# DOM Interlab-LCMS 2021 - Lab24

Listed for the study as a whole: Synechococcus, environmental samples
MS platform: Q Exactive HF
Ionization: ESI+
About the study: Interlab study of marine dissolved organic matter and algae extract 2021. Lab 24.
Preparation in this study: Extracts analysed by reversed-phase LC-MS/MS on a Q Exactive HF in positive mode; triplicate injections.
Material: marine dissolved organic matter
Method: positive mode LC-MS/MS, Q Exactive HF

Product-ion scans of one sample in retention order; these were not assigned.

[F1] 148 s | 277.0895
strong (>30%): 277.0897
medium (5-30%): 80.9479 82.9450 90.9767 119.0190 143.0190 161.0298 173.0295 175.0450 217.9880 235.1699 249.0307
weak (<5%): 72.0118 124.9652 141.0442 157.0349 179.1064 185.0296 187.0449 187.1673 190.9887 197.0893 203.0403 217.0680 217.9989 225.1532 231.0204

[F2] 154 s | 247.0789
strong (>30%): 247.0793
medium (5-30%): 80.9479 82.9449 161.0297 173.0297 175.0454 187.0455 191.0403 229.1288
weak (<5%): 110.0204 110.1242 119.0190 121.1013 124.0339 131.0192 143.0192 147.0141 155.0189 207.9551 213.1825 219.1084 221.1240 225.0405

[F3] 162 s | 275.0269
strong (>30%): 80.9479 260.1005
medium (5-30%): 82.9449 139.0156 158.9970 167.0818 177.0072 200.0789 201.0871 211.0715 213.0871 217.0683 227.1029 229.0821 257.0099
weak (<5%): 96.9220 120.0111 125.1106 149.9139 156.9546 189.7749 198.0760 212.0789 215.1035 223.1804 228.0748 238.9664 239.1025

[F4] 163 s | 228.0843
strong (>30%): 228.0844
medium (5-30%): 209.9059 210.0074 210.0740
weak (<5%): 55.9554 69.0227 77.0737 90.9331 92.9840 122.0967 168.1021 197.0903 206.0450 209.9558

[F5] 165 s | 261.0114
strong (>30%): 80.9479
medium (5-30%): 82.9449 164.9301 165.0009 202.0946 203.0530 205.0838 213.0871 220.1131 246.0849 246.1100
weak (<5%): 92.0995 140.9033 175.0455 187.0447 189.0609 194.8970 215.1043 242.9929 243.0465

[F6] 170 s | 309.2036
strong (>30%): 80.9480 309.2035
medium (5-30%): 53.0781 61.0732 61.8966 79.9719 82.9449 86.0985 129.9672 168.1958 231.0350 304.1654
weak (<5%): 58.9478 81.0477

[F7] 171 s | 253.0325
strong (>30%): 80.9479 253.0324
medium (5-30%): 82.9449 98.9842 128.0680 145.0346 155.0187 157.0347 159.0496 161.0299 173.0299 175.0452 178.9959 185.0297 197.0065 197.1179 199.0449 203.0401 211.0226 215.0165 217.0558 219.8142 219.8245 221.0505 234.8260 235.0666 235.1396 239.0167

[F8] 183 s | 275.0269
strong (>30%): 80.9479 260.1006
medium (5-30%): 82.9449 139.0157 156.9539 167.0814 177.0069 198.0767 200.0795 212.0800 213.0871 217.0681 227.1025 229.0822 238.9667 239.1024 257.0102 257.0263
weak (<5%): 98.9188 125.1305 143.9580 189.0073 211.0720 216.9335 228.0732 237.0282 255.0395 263.9132

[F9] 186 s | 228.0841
strong (>30%): 228.0843
medium (5-30%): 168.1019 209.9058 210.0741
weak (<5%): 51.9895 64.0830 190.1301 190.8652 210.0091 210.1130

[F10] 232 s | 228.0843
strong (>30%): 228.0844
medium (5-30%): 168.1022 210.0078 210.0739
weak (<5%): 53.0768 96.8757 104.9667 187.0452 209.9059 216.1649

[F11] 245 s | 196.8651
strong (>30%): 80.9479
weak (<5%): 82.9449 95.0856 109.1012 121.1012 123.0806 123.1168 137.0962 141.0912 151.1121 151.1480 153.0166 161.0659 161.1329 178.9472 179.1431

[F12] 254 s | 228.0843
strong (>30%): 228.0844
medium (5-30%): 168.1018 209.9057
weak (<5%): 65.9241 122.0962 185.0321 210.0077 210.0745 212.8087 221.1973
